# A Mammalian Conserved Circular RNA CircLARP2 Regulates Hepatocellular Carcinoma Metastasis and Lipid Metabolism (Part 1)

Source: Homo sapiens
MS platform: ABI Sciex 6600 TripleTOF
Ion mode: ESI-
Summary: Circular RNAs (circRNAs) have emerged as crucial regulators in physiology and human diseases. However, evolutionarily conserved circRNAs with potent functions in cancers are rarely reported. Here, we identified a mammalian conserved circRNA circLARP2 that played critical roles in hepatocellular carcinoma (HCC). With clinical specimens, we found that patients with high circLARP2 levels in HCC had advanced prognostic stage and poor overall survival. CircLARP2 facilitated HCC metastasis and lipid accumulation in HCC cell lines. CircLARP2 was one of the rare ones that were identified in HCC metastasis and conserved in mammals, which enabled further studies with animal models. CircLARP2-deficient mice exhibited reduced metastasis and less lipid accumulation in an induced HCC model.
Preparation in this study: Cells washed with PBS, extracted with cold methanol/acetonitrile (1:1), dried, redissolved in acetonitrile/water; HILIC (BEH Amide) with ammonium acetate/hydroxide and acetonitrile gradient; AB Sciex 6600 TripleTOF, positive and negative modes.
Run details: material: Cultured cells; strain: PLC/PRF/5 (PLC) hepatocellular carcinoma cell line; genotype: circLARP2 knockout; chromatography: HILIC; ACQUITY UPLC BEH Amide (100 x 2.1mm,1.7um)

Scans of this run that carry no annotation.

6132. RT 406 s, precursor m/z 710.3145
142.0508 50
335.0749 50
436.9972 25
489.2037 75
489.2224 50
490.2143 25
664.0946 50
664.1127 50
686.0868 100
686.1163 75

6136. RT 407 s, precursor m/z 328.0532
93.0424 20
109.0324 20
134.0447 100
154.0559 20
197.9526 20
212.1314 20
267.0638 20

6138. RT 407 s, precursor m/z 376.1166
78.9589 100
128.0358 67
143.0458 33
152.9904 33
168.0271 33
171.0055 33
179.0506 33
256.0564 100
316.1170 33
332.1622 33

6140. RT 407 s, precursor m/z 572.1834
158.9230 13
223.0811 39
272.9538 26
290.0797 39
304.9796 39
304.9968 26
328.0392 26
408.0041 26
444.1764 26
572.1754 100

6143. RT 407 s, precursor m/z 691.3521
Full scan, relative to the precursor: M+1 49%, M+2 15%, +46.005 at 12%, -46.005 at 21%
154.0594 16
290.0845 16
290.1013 16
522.0375 16
646.2814 16
673.2225 100
673.2590 16

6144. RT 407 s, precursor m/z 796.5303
446.9971 33
673.2188 33
691.2314 33
691.3386 100
691.3644 100
692.3365 33
737.0554 33
752.4705 33
752.4937 67
752.5206 67

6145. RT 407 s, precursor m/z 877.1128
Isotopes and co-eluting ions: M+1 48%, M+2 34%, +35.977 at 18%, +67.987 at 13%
722.0263 5
752.5361 5
796.3864 5
796.5252 20
797.5170 5
877.1223 100

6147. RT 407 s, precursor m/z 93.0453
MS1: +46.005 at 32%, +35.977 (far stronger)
66.0328 100

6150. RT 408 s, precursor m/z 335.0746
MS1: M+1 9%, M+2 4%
78.9577 59
96.9675 4
109.0383 3
127.0503 2
128.0374 1
152.9956 23
171.0036 100
243.0280 18
335.0752 15

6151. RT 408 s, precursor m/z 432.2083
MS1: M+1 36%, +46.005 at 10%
78.9577 25
115.0496 10
145.1001 20
152.9956 15
171.0055 100
184.1097 10
243.0280 15
335.0726 20
358.1691 57
388.1816 15

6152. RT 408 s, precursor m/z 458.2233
115.0541 25
127.0503 17
145.0611 33
197.0956 17
237.0934 17
283.1384 17
313.1461 25
358.1718 25
428.2067 100
458.2190 75

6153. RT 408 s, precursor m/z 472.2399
114.0570 11
115.0511 48
145.0628 100
242.1504 17
313.1461 14
354.2098 21
398.1980 19
428.2183 66
454.2243 14
472.2450 89
